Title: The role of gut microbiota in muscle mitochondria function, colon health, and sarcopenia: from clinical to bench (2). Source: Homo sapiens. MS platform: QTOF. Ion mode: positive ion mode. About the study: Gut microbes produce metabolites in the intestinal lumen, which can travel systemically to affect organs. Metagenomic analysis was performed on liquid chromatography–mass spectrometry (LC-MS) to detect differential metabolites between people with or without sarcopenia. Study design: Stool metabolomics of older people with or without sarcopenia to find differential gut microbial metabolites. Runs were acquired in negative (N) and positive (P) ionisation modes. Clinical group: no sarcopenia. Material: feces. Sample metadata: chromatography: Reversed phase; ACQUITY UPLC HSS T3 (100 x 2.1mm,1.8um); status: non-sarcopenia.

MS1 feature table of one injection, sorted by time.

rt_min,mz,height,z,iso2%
4.24,293.185,5.8e2,-,-
4.24,484.301,3.3e2,-,-
4.25,469.779,9.0e2,-,-
4.25,916.566,7.5e2,-,-
4.25,183.102,4.5e2,-,-
4.25,130.159,3.1e2,-,-
4.26,467.301,7.7e2,2,-
4.26,635.306,7.4e2,-,-
4.26,667.332,5.5e2,-,-
4.26,175.028,3.0e2,-,-
4.27,509.311,9.9e2,2,-
4.27,141.023,7.6e2,-,-
4.27,182.049,5.2e2,-,-
4.27,223.025,4.8e2,-,-
4.27,334.165,4.5e2,-,-
4.27,99.980,4.2e2,-,-
4.28,511.789,8.9e2,2,-
4.28,1000.585,6.7e2,-,-
4.29,394.258,7.9e2,-,-
4.29,685.350,1.1e3,2,-
4.29,472.256,7.5e2,-,-
4.30,468.249,8.7e2,-,-
4.30,383.216,4.4e2,-,-
4.31,408.084,4.2e2,-,-
4.31,960.591,4.1e2,-,-
4.31,338.138,4.0e2,-,-
4.32,489.313,6.6e2,-,-
4.32,491.791,5.7e2,-,-
4.32,322.107,3.9e2,-,-
4.32,405.245,3.4e2,-,-
4.33,531.325,5.5e2,-,-
4.33,533.802,5.2e2,-,-
4.34,707.364,1.0e3,2,-
4.34,57.071,4.6e2,-,-
4.34,83.086,4.6e2,-,-
4.34,264.076,4.4e2,-,-
4.34,397.212,4.2e2,-,-
4.34,201.086,5.3e2,-,-
4.34,72.938,3.0e2,-,-
4.35,101.096,4.5e2,-,-
4.36,55.054,4.7e2,-,-
4.36,245.123,4.4e2,-,-
4.36,283.083,3.3e2,-,-
4.37,511.326,5.7e2,-,-
4.37,194.118,5.4e2,-,-
4.37,513.806,3.3e2,-,-
4.38,729.376,1.0e3,2,-
4.38,359.157,7.7e2,-,-
4.38,468.306,3.2e2,-,-
4.39,337.174,8.2e2,-,-
4.40,448.342,5.9e2,-,-
4.41,751.389,8.7e2,2,-
4.41,408.274,5.1e2,-,-
4.41,502.279,4.0e2,-,-
4.42,367.209,3.4e2,-,-
4.42,500.296,3.3e2,-,-
4.42,211.133,3.1e2,-,-
4.44,335.196,1.0e3,-,-
4.44,513.320,3.6e2,-,-
4.44,484.301,3.2e2,-,-
4.44,210.112,9.9e2,-,-
4.44,377.144,9.8e2,-,-
4.44,136.076,7.6e2,-,-
4.44,773.402,7.2e2,2,-
4.44,375.188,6.9e2,-,-
4.44,667.331,6.0e2,-,-
4.44,713.372,5.0e2,-,-
4.45,770.924,1.4e3,2,-
4.45,514.637,6.4e2,3,-
4.45,516.289,2.9e2,-,-
4.45,321.179,2.8e2,-,-
4.46,512.985,4.4e2,-,-
4.47,367.187,1.6e3,-,-
4.47,355.185,9.5e2,-,-
4.47,389.168,5.4e2,-,-
4.47,555.352,3.1e2,-,-
4.48,792.937,1.4e3,2,-
4.48,529.313,9.9e2,3,-
4.48,220.127,9.8e2,-,-
4.48,363.263,5.2e2,-,-
4.48,485.275,4.6e2,-,-
4.48,453.249,4.0e2,-,-
4.49,236.147,1.5e3,-,-
4.49,275.109,8.1e2,-,-
4.49,176.102,7.6e2,-,-
4.49,795.414,6.6e2,2,-
4.49,527.660,6.1e2,3,-
4.49,530.963,4.5e2,3,-
4.49,163.093,4.4e2,-,-
4.50,306.264,7.2e2,-,-
4.50,406.259,6.3e2,-,-
4.50,817.428,5.7e2,-,-
4.50,352.154,4.4e2,-,-
4.51,809.442,1.3e3,2,-
4.51,543.988,1.0e3,3,-
4.51,542.337,8.4e2,3,-
4.51,336.142,3.9e2,-,-
4.51,262.981,3.0e2,-,-
4.52,164.070,1.6e3,-,-
4.52,314.160,1.1e3,-,-
4.52,814.951,9.4e2,2,-
4.52,136.076,6.6e2,-,-
4.52,545.641,4.0e2,3,-
4.52,102.969,3.5e2,-,-
4.53,699.355,1.4e3,-,-
4.53,377.144,6.0e2,-,-
4.53,82.998,5.2e2,-,-
4.53,817.929,4.3e2,-,-
4.53,369.224,3.5e2,-,-
4.53,307.163,3.5e2,-,-
4.54,586.362,4.9e2,3,-
4.54,195.138,4.7e2,-,-
4.54,175.028,3.0e2,-,-
4.54,558.664,1.0e3,3,-
4.54,367.215,6.3e2,-,-
4.54,588.349,5.7e2,-,-
4.54,839.438,3.9e2,-,-
4.54,211.133,3.8e2,-,-
4.55,831.455,9.5e2,2,-
4.55,557.012,8.6e2,3,-
4.55,836.963,8.6e2,2,-
4.56,571.687,7.7e2,3,-
4.56,560.315,5.1e2,-,-
4.56,227.127,3.5e2,-,-
4.57,316.154,5.0e2,-,-
4.58,573.339,9.4e2,3,-
4.58,378.274,6.0e2,-,-
4.58,574.991,3.8e2,3,-
4.58,81.070,3.2e2,-,-
4.59,351.191,1.2e3,-,-
4.59,853.468,6.8e2,2,-
4.59,858.976,5.7e2,2,-
4.59,292.227,5.4e2,-,-
4.59,861.454,3.2e2,-,-
4.59,373.173,7.8e2,-,-
4.59,184.096,7.3e2,-,-
4.59,196.097,7.1e2,-,-
4.59,181.122,5.0e2,-,-
4.59,880.990,3.4e2,2,-
4.59,343.162,3.2e2,-,-
4.59,226.144,2.9e2,-,-
4.59,609.327,2.9e2,-,-
4.60,216.033,1.6e3,-,-
4.60,168.102,1.5e3,-,-
4.60,235.028,1.2e3,-,-
4.60,175.006,9.5e2,-,-
4.60,448.342,7.6e2,-,-
4.60,333.040,7.2e2,-,-
4.60,257.009,7.1e2,-,-
4.60,430.331,7.0e2,-,-
4.60,166.087,6.9e2,-,-
4.60,875.480,6.6e2,2,-
4.60,588.014,6.6e2,-,-
4.60,180.102,6.2e2,-,-
4.60,309.205,6.0e2,-,-
4.60,377.170,5.8e2,-,-
4.60,237.185,5.5e2,-,-
4.60,233.048,5.2e2,-,-
4.60,108.081,5.0e2,-,-
4.60,663.334,4.9e2,-,-
4.60,194.081,4.4e2,-,-
4.60,361.153,4.3e2,-,-
4.60,130.159,3.4e2,-,-
4.60,337.132,3.4e2,-,-
4.60,223.132,3.4e2,-,-
4.61,623.343,1.1e3,1,-
4.61,659.302,9.5e2,-,-
4.61,637.321,7.8e2,-,-
4.61,357.118,6.0e2,-,-
4.61,303.170,5.7e2,-,-
4.61,468.306,5.0e2,-,-
4.61,589.665,4.4e2,-,-
4.61,301.154,4.2e2,-,-
4.61,212.129,4.0e2,-,-
4.61,163.007,3.5e2,-,-
4.61,332.996,3.4e2,-,-
4.62,278.211,9.7e2,-,-
4.62,151.096,8.5e2,-,-
4.62,738.383,7.0e2,-,-
4.62,245.115,4.2e2,-,-
4.63,408.274,5.5e2,-,-
4.63,253.143,4.6e2,-,-
4.63,251.125,3.9e2,-,-
4.63,450.237,3.6e2,-,-
4.63,279.157,3.5e2,-,-
4.64,895.016,1.1e3,2,-
4.64,897.493,4.1e2,-,-
4.64,255.160,3.1e2,-,-
4.64,369.223,1.0e3,-,-
4.64,602.690,5.5e2,3,-
4.64,601.038,4.9e2,3,-
4.64,235.132,3.5e2,-,-
4.64,213.149,2.7e2,-,-
4.65,370.203,8.9e2,-,-
4.65,391.183,6.5e2,-,-
4.65,295.150,4.3e2,-,-
4.65,604.342,3.2e2,-,-
4.65,95.085,2.9e2,-,-
4.66,369.202,1.5e3,-,-
4.66,914.551,9.3e2,2,-
